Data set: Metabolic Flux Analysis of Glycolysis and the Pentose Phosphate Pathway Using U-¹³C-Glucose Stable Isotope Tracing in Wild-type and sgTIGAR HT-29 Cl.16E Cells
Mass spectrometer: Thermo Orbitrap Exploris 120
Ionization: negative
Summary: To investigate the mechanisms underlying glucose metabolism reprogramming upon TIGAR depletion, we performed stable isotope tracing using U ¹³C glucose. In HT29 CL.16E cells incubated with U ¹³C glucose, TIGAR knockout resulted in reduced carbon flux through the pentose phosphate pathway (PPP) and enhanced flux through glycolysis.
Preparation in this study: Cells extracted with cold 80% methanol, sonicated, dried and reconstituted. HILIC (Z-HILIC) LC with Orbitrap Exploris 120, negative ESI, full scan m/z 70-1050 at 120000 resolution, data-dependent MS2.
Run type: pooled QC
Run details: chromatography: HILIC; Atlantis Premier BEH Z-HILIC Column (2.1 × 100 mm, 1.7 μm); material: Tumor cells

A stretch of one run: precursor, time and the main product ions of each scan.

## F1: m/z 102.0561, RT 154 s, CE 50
mz: [102.0559,97.7347,61.9885,60.1002]
intensity: [75,29,100,35]

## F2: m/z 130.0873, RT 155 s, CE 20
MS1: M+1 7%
mz: [130.1273,130.0874,130.0615,130.0547]
intensity: [1,100,1,1]

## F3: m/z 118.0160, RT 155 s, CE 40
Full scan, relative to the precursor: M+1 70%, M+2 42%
mz: [118.0158,100.9263,90.0096,74.0249,66.0099,64.0065,61.9887]
intensity: [100,12,33,12,5,4,5]

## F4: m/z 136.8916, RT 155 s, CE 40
mz: [136.8918,99.9260,93.0457,93.0345,66.0096,65.9989]
intensity: [100,4,3,8,4,3]

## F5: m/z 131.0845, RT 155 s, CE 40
mz: [61.9885,59.0251]
intensity: [100,34]

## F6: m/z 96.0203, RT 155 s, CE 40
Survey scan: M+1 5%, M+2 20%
mz: [96.0204,87.0044]
intensity: [100,7]

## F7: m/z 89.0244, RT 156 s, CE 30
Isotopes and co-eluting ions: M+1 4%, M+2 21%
mz: [89.0244]
intensity: [100]

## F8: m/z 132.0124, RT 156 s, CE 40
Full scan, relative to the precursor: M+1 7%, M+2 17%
mz: [132.0124,96.1253,92.0261,77.0147]
intensity: [100,40,40,90]

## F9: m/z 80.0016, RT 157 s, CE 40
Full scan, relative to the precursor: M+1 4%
mz: [80.0018,55.3486]
intensity: [100,13]

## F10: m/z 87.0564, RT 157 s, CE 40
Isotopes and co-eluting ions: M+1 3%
mz: [87.0563,62.3664,58.0299]
intensity: [100,17,27]

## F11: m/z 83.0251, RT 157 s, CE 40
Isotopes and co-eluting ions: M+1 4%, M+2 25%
mz: [83.0252,71.9430,68.0014]
intensity: [100,4,5]

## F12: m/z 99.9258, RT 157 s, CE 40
mz: [99.9257,73.1183,72.9931,72.4400,51.3852]
intensity: [100,6,96,6,7]

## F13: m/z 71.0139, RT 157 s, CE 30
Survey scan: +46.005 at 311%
mz: [71.0140,51.0542]
intensity: [100,24]

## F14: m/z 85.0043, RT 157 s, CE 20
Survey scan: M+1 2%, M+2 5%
mz: [71.4697,58.0299]
intensity: [26,100]

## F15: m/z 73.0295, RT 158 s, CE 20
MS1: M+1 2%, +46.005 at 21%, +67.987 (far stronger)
mz: [66.8342,57.5197,56.2790,54.8578]
intensity: [97,100,95,91]

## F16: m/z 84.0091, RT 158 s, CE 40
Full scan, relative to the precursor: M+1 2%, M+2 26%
mz: [84.0093,74.7024,60.9297,50.9097]
intensity: [100,29,19,22]

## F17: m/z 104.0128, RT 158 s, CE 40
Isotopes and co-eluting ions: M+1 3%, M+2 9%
mz: [104.0128,86.8034]
intensity: [100,6]

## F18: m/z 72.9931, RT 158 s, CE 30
mz: [72.9933,54.8257]
intensity: [100,7]

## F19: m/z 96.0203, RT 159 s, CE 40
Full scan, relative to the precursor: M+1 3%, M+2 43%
mz: [93.2724,71.0136,65.6233,62.2644,52.4236]
intensity: [100,92,80,82,83]

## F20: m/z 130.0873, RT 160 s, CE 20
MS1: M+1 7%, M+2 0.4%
mz: [130.1274,130.1130,130.0874,130.0618,130.0545]
intensity: [1,1,100,1,1]

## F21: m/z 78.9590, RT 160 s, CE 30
mz: [78.9594,59.6289,57.9617]
intensity: [100,24,23]

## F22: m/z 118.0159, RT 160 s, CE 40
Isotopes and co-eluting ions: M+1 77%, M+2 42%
mz: [118.0158,100.9261,90.0099,74.0249,66.0100]
intensity: [100,13,29,14,6]

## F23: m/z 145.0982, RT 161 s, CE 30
mz: [145.0988,100.9263,61.9886]
intensity: [100,52,41]

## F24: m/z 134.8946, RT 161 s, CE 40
mz: [134.8948,108.0315,108.0222,99.9258,93.0207,92.0256,66.0099]
intensity: [100,14,2,5,14,4,25]

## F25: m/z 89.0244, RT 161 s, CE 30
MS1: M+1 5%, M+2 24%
mz: [89.0245,71.9757,71.0138,64.2265,63.7425,52.1319]
intensity: [100,2,2,2,2,2]

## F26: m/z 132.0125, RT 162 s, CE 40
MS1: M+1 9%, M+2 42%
mz: [118.9336,111.3500,88.8245,83.3854,66.4575,63.8202]
intensity: [99,86,83,100,86,83]

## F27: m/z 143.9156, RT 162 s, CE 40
mz: [143.9155,117.0212,99.9259,90.0096,61.9884]
intensity: [6,4,46,3,100]

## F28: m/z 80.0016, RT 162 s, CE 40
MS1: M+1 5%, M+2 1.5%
mz: [80.0016,66.0012]
intensity: [100,3]

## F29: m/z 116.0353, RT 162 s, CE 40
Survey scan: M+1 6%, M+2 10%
mz: [116.0355,99.9258,88.0404,73.0246]
intensity: [100,40,18,7]

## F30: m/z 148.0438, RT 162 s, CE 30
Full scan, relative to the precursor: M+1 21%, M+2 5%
mz: [148.0442,100.0406,62.9926,62.9857,61.9886]
intensity: [100,20,22,48,68]

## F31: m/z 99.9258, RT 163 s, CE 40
mz: [99.9258,87.0242,72.9932]
intensity: [100,6,13]

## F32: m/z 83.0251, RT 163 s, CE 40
mz: [83.0251,68.0018,56.2031,54.4978,54.0646,53.3722]
intensity: [100,8,4,4,5,4]

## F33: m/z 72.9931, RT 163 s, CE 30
mz: [72.9931,66.7388,62.8111]
intensity: [100,8,9]

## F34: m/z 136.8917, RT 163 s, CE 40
mz: [136.8917,99.9257,93.0346,65.9986]
intensity: [100,3,49,3]

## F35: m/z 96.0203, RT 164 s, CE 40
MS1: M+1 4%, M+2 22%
mz: [96.0204,86.9088,78.2794,68.0144,50.1930]
intensity: [100,2,2,2,2]

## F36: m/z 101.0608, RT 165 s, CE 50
mz: [101.0605,100.9464,100.9337,100.9263]
intensity: [69,100,30,21]

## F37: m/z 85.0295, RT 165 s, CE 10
mz: [85.0294,57.9933]
intensity: [100,82]

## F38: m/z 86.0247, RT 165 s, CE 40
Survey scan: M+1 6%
mz: [86.0246,66.9803]
intensity: [100,23]

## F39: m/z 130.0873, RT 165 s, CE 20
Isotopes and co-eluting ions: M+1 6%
mz: [130.0874,86.0248]
intensity: [100,1]

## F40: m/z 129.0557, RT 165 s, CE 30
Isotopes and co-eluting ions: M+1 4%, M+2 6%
mz: [129.0563,85.0297]
intensity: [100,31]

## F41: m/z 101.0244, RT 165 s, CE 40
mz: [101.0247,59.0138]
intensity: [100,83]

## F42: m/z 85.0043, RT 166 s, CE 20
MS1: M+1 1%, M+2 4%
mz: [63.5407,53.8184]
intensity: [100,94]

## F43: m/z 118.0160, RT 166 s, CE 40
mz: [118.0158,100.9262,90.0098,74.0249,66.0103,65.0149]
intensity: [100,17,34,21,5,4]

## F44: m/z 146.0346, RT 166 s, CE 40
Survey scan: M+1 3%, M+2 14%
mz: [146.0364,119.0238,118.0163,100.0405,92.0131,66.0098,61.9884]
intensity: [29,11,9,2,5,38,100]

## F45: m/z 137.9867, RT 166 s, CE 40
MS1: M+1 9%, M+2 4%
mz: [137.9868,119.9761,113.1232,108.0215,98.0975,87.9853,80.9652,79.9573,74.0820]
intensity: [92,10,8,12,9,8,100,89,10]

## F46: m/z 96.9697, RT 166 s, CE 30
mz: [96.9700,78.9592]
intensity: [58,100]

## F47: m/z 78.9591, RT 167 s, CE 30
mz: [78.9592,73.7165,60.6236,59.9573]
intensity: [100,29,24,29]

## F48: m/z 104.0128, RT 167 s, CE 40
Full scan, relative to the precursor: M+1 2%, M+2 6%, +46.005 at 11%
mz: [104.0130,97.3859,61.9884]
intensity: [100,7,9]

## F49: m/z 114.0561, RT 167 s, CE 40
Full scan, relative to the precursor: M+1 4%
mz: [114.0561,114.0248]
intensity: [100,3]

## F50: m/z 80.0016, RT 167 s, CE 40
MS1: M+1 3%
mz: [80.0016,53.6496,52.4455]
intensity: [100,2,2]

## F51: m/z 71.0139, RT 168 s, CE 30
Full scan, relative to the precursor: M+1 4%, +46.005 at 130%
mz: [71.0139,56.5480]
intensity: [100,10]

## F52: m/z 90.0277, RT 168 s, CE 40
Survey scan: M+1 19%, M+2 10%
mz: [90.0277,88.0122,72.0173,55.0535]
intensity: [100,1,2,1]

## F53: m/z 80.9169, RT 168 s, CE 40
mz: [80.9169,51.0237]
intensity: [100,1]

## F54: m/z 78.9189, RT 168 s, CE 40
mz: [79.0178,78.9591,78.9190]
intensity: [11,3,100]

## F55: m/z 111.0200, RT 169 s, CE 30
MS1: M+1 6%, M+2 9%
mz: [111.0201,92.7202,55.0189,51.1332]
intensity: [100,7,7,7]

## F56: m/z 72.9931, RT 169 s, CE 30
mz: [72.9931,63.0960]
intensity: [100,9]

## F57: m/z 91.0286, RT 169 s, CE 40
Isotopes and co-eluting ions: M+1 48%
mz: [91.0289,55.0578,50.0036]
intensity: [100,2,7]

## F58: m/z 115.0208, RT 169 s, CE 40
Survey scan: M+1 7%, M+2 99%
mz: [115.0209,71.0503]
intensity: [100,7]

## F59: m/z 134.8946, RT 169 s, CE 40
mz: [134.8948,115.0210,108.0315,99.9257,93.0207,92.0254,66.0098,61.0408]
intensity: [100,5,14,3,11,3,23,1]

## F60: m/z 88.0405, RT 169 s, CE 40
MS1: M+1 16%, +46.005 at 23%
mz: [88.0404,71.0138,59.0139]
intensity: [100,3,6]
